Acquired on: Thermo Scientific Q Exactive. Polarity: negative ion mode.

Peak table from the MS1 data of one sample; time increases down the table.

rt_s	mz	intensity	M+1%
1026	345.962	2.1e5	-
1026	510.944	2.1e5	-
1026	436.928	1.8e5	-
1026	354.925	1.5e5	-
1026	232.925	1.4e5	-
1026	280.969	1.2e5	-
1026	544.941	1.1e5	-
1026	534.905	8.6e4	-
1026	362.994	7.1e4	-
1027	524.938	3.4e5	-
1027	232.979	2.0e5	-
1027	246.858	1.6e5	-
1027	720.894	1.6e5	-
1027	306.919	1.1e5	-
1027	173.957	1.0e5	-
1027	271.946	9.5e4	-
1027	96.939	8.4e4	-
1027	196.994	4.1e5	-
1027	283.961	1.4e5	-
1027	402.917	1.4e5	-
1027	484.920	1.2e5	-
1027	178.984	1.1e5	-
1028	572.918	2.3e5	-
1028	362.988	2.2e5	-
1028	592.947	1.9e5	-
1028	518.931	1.4e5	-
1028	564.874	1.4e5	-
1028	304.940	3.4e5	-
1028	638.890	2.2e5	-
1028	654.922	2.0e5	-
1028	427.965	2.0e5	-
1028	232.965	2.0e5	-
1028	592.966	1.6e5	-
1028	736.925	1.5e5	-
1028	712.905	1.4e5	-
1028	261.979	8.5e4	-
1029	580.906	1.7e5	-
1029	353.949	1.6e5	-
1029	329.980	2.0e5	-
1029	314.969	1.8e5	-
1029	487.931	1.8e5	-
1029	262.878	1.7e5	-
1030	540.913	3.8e5	-
1030	674.951	2.9e5	-
1030	512.958	2.7e5	-
1030	569.934	2.5e5	-
1030	130.060	2.2e5	-
1030	330.964	1.9e5	-
1030	454.945	1.9e5	-
1030	443.996	1.7e5	-
1030	344.813	1.6e5	-
1030	483.937	1.5e5	-
1030	682.964	1.1e5	-
1030	728.880	9.4e4	-
1030	155.032	9.3e4	-
1031	712.964	4.3e5	-
1031	696.932	4.1e5	-
1031	568.986	3.2e5	-
1031	412.967	2.9e5	-
1031	361.993	2.8e5	-
1031	533.986	2.8e5	-
1031	606.998	2.4e5	-
1031	565.940	2.3e5	-
1031	615.992	2.2e5	-
1031	682.938	2.0e5	-
1031	247.105	1.6e5	-
1031	650.989	1.5e5	-
1031	486.983	1.3e5	-
1031	496.949	1.3e5	-
1031	329.176	1.2e5	-
1031	95.025	1.1e5	-
1031	662.909	1.9e5	-
1031	245.997	1.9e5	-
1031	860.938	1.7e5	-
1031	74.024	1.4e5	-
1032	606.942	4.0e5	-
1032	99.038	2.8e5	-
1032	493.986	2.7e5	-
1032	444.991	1.5e5	-
1032	818.928	1.3e5	-
1032	510.962	1.2e5	-
1032	585.937	1.1e5	-
1032	802.896	1.5e5	-
1032	411.254	1.3e5	-
1033	248.985	2.4e5	-
1033	696.962	2.4e5	-
1033	652.437	1.7e5	-
1033	595.462	1.4e5	-
1033	836.977	4.0e5	-
1033	369.980	3.8e5	-
1033	404.998	2.1e5	-
1033	435.952	1.9e5	-
1033	227.005	1.7e5	-
1033	212.091	1.7e5	-
1033	491.953	1.5e5	-
1033	554.461	1.3e5	-
1034	778.936	4.0e5	-
1034	451.983	3.9e5	-
1034	248.997	2.8e5	-
1034	688.945	2.5e5	-
1034	756.954	2.5e5	-
1034	659.001	2.0e5	-
1034	528.932	2.0e5	-
1034	478.975	1.9e5	-
1034	239.998	1.8e5	-
1034	203.033	1.7e5	-
1034	197.049	1.7e5	-
1034	137.028	1.6e5	-
1034	646.877	1.5e5	-
1034	265.075	1.5e5	-
1034	221.031	1.5e5	-
1034	328.001	1.4e5	-
1034	838.956	1.4e5	-
1034	328.794	1.3e5	-
1034	700.925	1.1e5	-
1034	386.786	3.7e5	-
1034	442.964	3.1e5	-
1034	610.936	3.0e5	-
1034	647.944	3.0e5	-
1034	180.933	2.5e5	-
1034	98.975	2.5e5	-
1034	636.464	2.4e5	-
1034	552.027	1.8e5	-
1034	138.988	1.5e5	-
1034	487.001	1.4e5	-
1035	404.004	3.4e5	-
1035	365.964	1.9e5	-
1035	264.008	1.9e5	-
1035	626.939	1.2e5	-
1036	536.948	4.2e5	-
1036	120.017	3.5e5	-
1036	475.950	3.4e5	-
1036	181.087	3.1e5	-
1036	744.912	2.8e5	-
1036	166.994	2.5e5	-
1036	121.014	2.2e5	-
1036	908.918	1.3e5	-
1036	140.981	7.7e4	-
1036	669.979	2.1e5	-
1036	226.028	1.2e5	-
1037	553.960	3.9e5	-
1037	183.014	3.5e5	-
1037	770.949	3.1e5	-
1037	389.006	2.4e5	-
1037	517.453	1.6e5	-
1037	451.975	1.3e5	-
1037	533.949	1.3e5	-
1037	561.975	2.9e5	-
1037	346.011	2.8e5	-
1037	262.876	2.8e5	-
1037	794.966	2.4e5	-
1037	655.959	2.3e5	-
1037	729.947	2.2e5	-
1037	602.977	2.2e5	-
1037	764.941	2.1e5	-
1037	741.983	1.9e5	-
1037	426.737	1.6e5	-
1038	594.961	4.0e5	-
1038	717.967	3.4e5	-
1038	181.088	2.7e5	-
1038	180.038	2.5e5	-
1038	573.956	2.4e5	-
1038	201.020	1.9e5	-
1038	82.003	1.8e5	-
1038	447.967	1.7e5	-
1038	135.045	1.7e5	-
1038	551.976	1.6e5	-
1038	616.986	1.4e5	-
1038	374.006	1.4e5	-
1038	590.942	1.3e5	-
1038	640.457	3.5e5	-
1038	582.981	3.5e5	-
1038	607.472	3.4e5	-
1038	628.965	3.2e5	-
1038	563.956	2.6e5	-
1038	643.978	2.5e5	-
1038	210.000	2.5e5	-
1038	574.951	2.2e5	-
1038	824.963	2.0e5	-
1038	823.959	1.7e5	-
1038	430.984	1.5e5	-
1039	624.483	2.0e5	-
1039	600.934	2.0e5	-
1039	860.938	1.9e5	-
1039	698.997	1.7e5	-
1039	701.457	1.6e5	-
1040	918.980	3.4e5	-
1040	659.981	3.1e5	-
1040	517.955	2.6e5	-
1040	811.950	1.9e5	-
1040	500.964	1.5e5	-
1040	724.985	1.5e5	-
1040	664.984	3.7e5	-
1040	599.456	3.7e5	-
1040	98.975	3.0e5	-
1040	422.968	2.3e5	-
1040	755.978	1.8e5	-
1040	244.113	1.6e5	-
1040	522.955	1.6e5	-
1040	283.961	1.5e5	-
